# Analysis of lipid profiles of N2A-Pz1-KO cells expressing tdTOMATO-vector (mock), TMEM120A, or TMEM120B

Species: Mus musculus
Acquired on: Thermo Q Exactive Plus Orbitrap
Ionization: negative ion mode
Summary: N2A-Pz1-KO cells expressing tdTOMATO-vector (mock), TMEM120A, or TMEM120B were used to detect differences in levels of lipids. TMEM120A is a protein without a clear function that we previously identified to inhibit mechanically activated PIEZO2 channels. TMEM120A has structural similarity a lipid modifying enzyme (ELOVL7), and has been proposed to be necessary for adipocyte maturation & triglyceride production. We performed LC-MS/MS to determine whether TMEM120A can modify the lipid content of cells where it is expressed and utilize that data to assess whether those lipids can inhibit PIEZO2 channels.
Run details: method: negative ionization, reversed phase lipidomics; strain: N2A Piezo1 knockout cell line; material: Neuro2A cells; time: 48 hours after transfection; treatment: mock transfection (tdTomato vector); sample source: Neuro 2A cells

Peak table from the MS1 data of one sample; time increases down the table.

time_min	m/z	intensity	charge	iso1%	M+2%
12.49	522.3222	2.1e5	-	-	-
12.49	340.3300	1.7e5	-	-	-
12.49	769.5046	1.4e5	-	-	-
12.49	780.4820	1.3e5	-	-	-
12.49	497.3004	9.0e4	-	-	-
12.49	367.0385	9.0e4	-	-	-
12.49	833.2930	8.4e4	-	-	-
12.49	270.2520	8.0e4	-	-	-
12.49	312.2990	5.9e4	-	-	-
12.49	431.3167	4.8e4	-	-	-
12.49	457.3513	4.7e4	-	-	-
12.50	465.3070	1.8e5	-	-	-
12.50	1047.5424	1.4e5	1	62	-
12.50	351.2207	1.2e5	-	-	-
12.50	505.3320	8.6e4	-	-	-
12.50	419.2390	8.1e4	-	-	-
12.50	821.5197	7.0e4	-	-	-
12.50	845.5377	6.8e4	-	-	-
12.50	467.0056	6.2e4	-	-	-
12.50	457.0819	5.5e4	-	-	-
12.50	277.1447	5.2e4	-	-	-
12.50	968.5156	5.1e4	-	-	-
12.50	401.3444	4.7e4	-	-	-
12.51	416.3076	2.1e5	-	-	-
12.51	257.2398	1.4e5	-	-	-
12.51	223.0066	6.1e4	-	-	-
12.51	1046.8024	5.8e4	-	-	-
12.51	721.9195	5.7e4	-	-	-
12.51	225.0613	5.5e4	-	-	-
12.51	1189.7885	5.0e4	-	-	-
12.51	749.5272	3.5e5	-	-	-
12.51	797.5360	2.5e5	-	-	-
12.51	701.4384	7.2e4	-	-	-
12.51	835.2634	5.2e4	-	-	-
12.51	478.2938	5.1e4	-	-	-
12.51	936.5550	5.0e4	-	-	-
12.52	507.4779	1.4e5	-	-	-
12.52	793.5254	9.3e4	-	-	-
12.52	760.5050	5.5e4	-	-	-
12.52	775.5258	5.3e4	-	-	-
12.52	770.5077	5.0e4	-	-	-
12.52	233.0452	4.9e4	-	-	-
12.52	232.0477	4.8e4	-	-	-
12.53	829.5230	2.4e5	1	51	-
12.53	497.3400	2.0e5	-	-	-
12.53	815.5550	1.3e5	1	60	-
12.53	848.5696	9.0e4	1	52	-
12.53	854.4991	8.3e4	-	-	-
12.53	804.4817	7.8e4	-	-	-
12.53	734.4256	6.1e4	-	-	-
12.53	491.0428	5.9e4	-	-	-
12.53	291.0073	5.3e4	-	-	-
12.53	318.9045	4.7e4	-	-	-
12.54	904.5554	1.1e5	-	-	-
12.54	715.5681	5.1e4	-	-	-
12.54	239.0597	4.7e4	-	-	-
12.55	739.5407	2.7e5	-	-	-
12.55	499.3371	7.2e4	-	-	-
12.55	508.4811	6.6e4	-	-	-
12.55	475.0302	6.4e4	-	-	-
12.55	469.0290	4.7e4	-	-	-
12.55	210.9866	4.7e4	-	-	-
12.56	821.5361	2.9e5	-	-	-
12.56	201.0255	1.3e5	-	-	-
12.56	679.4933	8.9e4	-	-	-
12.56	427.0537	7.8e4	-	-	-
12.56	206.0070	6.2e4	-	-	-
12.56	498.3434	5.9e4	-	-	-
12.56	911.5284	5.5e4	-	-	-
12.56	1079.7919	5.5e4	-	-	-
12.57	361.2573	2.1e5	-	-	-
12.57	739.4889	1.2e5	-	-	-
12.57	664.4192	1.1e5	-	-	-
12.57	859.7066	1.0e5	1	76	-
12.57	961.7710	9.9e4	-	-	-
12.57	778.5262	7.0e4	1	74	-
12.57	621.4391	6.5e4	-	-	-
12.57	265.0482	6.1e4	-	-	-
12.57	709.4499	4.9e4	-	-	-
12.58	937.5419	1.6e5	-	-	-
12.58	387.0260	1.3e5	-	-	-
12.58	379.2827	1.3e5	-	-	-
12.58	722.4981	1.1e5	-	-	-
12.58	946.0159	7.1e4	-	-	-
12.58	445.3516	6.0e4	-	-	-
12.58	655.4213	1.8e5	1	53	-
12.58	798.5325	1.5e5	1	52	-
12.58	441.3200	1.3e5	-	-	-
12.58	387.2731	1.2e5	-	-	-
12.58	733.5031	1.0e5	1	32	-
12.58	1042.7692	7.2e4	-	-	-
12.58	697.4697	5.4e4	-	-	-
12.58	636.3883	5.2e4	-	-	-
12.58	549.3922	5.0e4	-	-	-
12.59	611.4086	2.2e5	1	49	27
12.59	417.2984	1.6e5	-	-	-
12.59	867.5420	1.4e5	1	47	-
12.59	912.5565	1.1e5	1	46	-
12.59	440.3235	9.5e4	-	-	-
12.59	498.9696	7.1e4	-	-	-
12.60	712.4700	1.2e5	-	-	-
12.60	739.5232	1.0e5	-	-	-
12.60	397.3130	9.1e4	-	-	-
12.60	723.5040	8.4e4	-	-	-
12.60	817.5424	6.3e4	-	-	-
12.60	733.9239	6.0e4	-	-	-
12.60	235.0224	5.4e4	-	-	-
12.60	491.8690	5.2e4	-	-	-
12.61	317.2503	2.9e5	-	-	-
12.61	847.5369	2.8e5	1	56	-
12.61	900.5224	1.5e5	-	-	-
12.61	360.2608	1.5e5	-	-	-
12.61	638.4273	1.3e5	1	51	-
12.61	708.4469	8.9e4	-	-	-
12.61	743.5561	8.6e4	-	-	-
12.61	341.2227	8.3e4	-	-	-
12.61	403.2640	6.1e4	-	-	-
12.61	880.5356	5.6e4	-	-	-
12.61	255.1602	5.2e4	-	-	-
12.62	941.5418	1.9e5	-	-	-
12.62	960.7679	1.4e5	-	-	-
12.62	796.5729	1.3e5	-	-	-
12.62	640.6246	6.9e4	-	-	-
12.62	299.2864	5.7e4	-	-	-
12.62	273.9764	5.1e4	-	-	-
12.63	911.5540	2.3e5	-	-	-
12.63	819.5409	1.5e5	1	56	-
12.63	727.4540	7.1e4	1	49	-
12.63	901.5464	5.7e4	-	-	-
12.63	466.3100	4.8e4	-	-	-
12.64	397.3322	3.2e5	1	30	-
12.64	871.5372	2.8e5	-	-	-
12.64	748.4776	1.5e5	1	42	-
12.64	938.5453	7.4e4	-	-	-
12.64	337.3022	7.3e4	-	-	-
12.64	925.5443	7.2e4	-	-	-
12.64	734.4255	6.5e4	-	-	-
12.64	714.4666	5.3e4	-	-	-
12.64	945.5145	5.0e4	-	-	-
12.64	233.1030	4.9e4	-	-	-
12.64	238.0374	4.8e4	-	-	-
12.64	713.4733	5.7e4	-	-	-
12.64	386.2767	5.6e4	-	-	-
12.65	693.4917	9.0e4	-	-	-
12.65	935.5518	8.3e4	-	-	-
12.65	318.2537	7.2e4	-	-	-
12.65	470.2544	6.0e4	-	-	-
12.65	821.5829	5.8e4	-	-	-
12.65	755.5503	5.2e4	-	-	-
12.65	647.4557	5.0e4	-	-	-
12.66	776.5454	2.6e5	1	18	-
12.66	841.5725	2.1e5	1	55	-
12.66	872.5404	1.3e5	-	-	-
12.67	718.5036	9.9e4	1	41	-
12.67	830.4969	7.6e4	-	-	-
12.67	959.0235	7.4e4	-	-	-
12.68	564.4034	3.7e5	-	-	-
12.68	692.4883	2.0e5	-	-	-
12.68	999.5431	8.2e4	-	-	-
12.68	784.6329	5.9e4	-	-	-
12.68	840.5549	4.9e4	-	-	-
12.68	306.0265	4.7e4	-	-	-
12.69	838.5485	3.6e5	-	-	-
12.69	226.0576	2.2e5	-	-	-
12.69	453.4059	7.9e4	-	-	-
12.69	745.5506	6.1e4	-	-	-
12.69	923.5736	4.9e4	-	-	-
12.70	942.5452	1.0e5	-	-	-
12.70	958.5221	7.1e4	-	-	-
12.70	735.5215	6.8e4	-	-	-
12.70	979.5564	4.9e4	-	-	-
12.70	204.9403	4.7e4	-	-	-
12.71	204.0359	1.6e5	-	-	-
12.71	565.4069	1.3e5	-	-	-
12.71	893.5575	1.2e5	-	-	-
12.71	803.5077	6.4e4	-	-	-
12.71	215.0925	4.9e4	-	-	-
12.71	920.5502	8.5e4	-	-	-
12.71	695.4668	7.1e4	-	-	-
12.71	478.3182	7.0e4	-	-	-
12.71	233.0453	6.3e4	-	-	-
12.71	482.2543	6.2e4	-	-	-
12.71	646.4064	6.1e4	-	-	-
12.71	347.2884	4.7e4	-	-	-
12.72	469.3896	7.5e4	-	-	-
12.72	986.7830	7.3e4	-	-	-
12.72	881.5558	6.5e4	-	-	-
12.73	761.5745	2.3e5	-	-	-
12.73	951.5622	9.5e4	1	72	-
12.73	1124.7175	7.7e4	-	-	-
12.73	255.1966	5.1e4	-	-	-
12.74	897.5522	2.1e5	1	67	18
12.74	823.5349	8.0e4	-	-	-
12.74	1063.6903	6.3e4	-	-	-
12.74	720.4919	6.3e4	-	-	-
12.75	927.5409	8.3e4	-	-	-
12.75	959.5269	6.0e4	-	-	-
12.75	412.2855	5.2e4	-	-	-
12.75	626.3651	5.0e4	-	-	-
12.76	671.4652	1.9e5	1	49	-
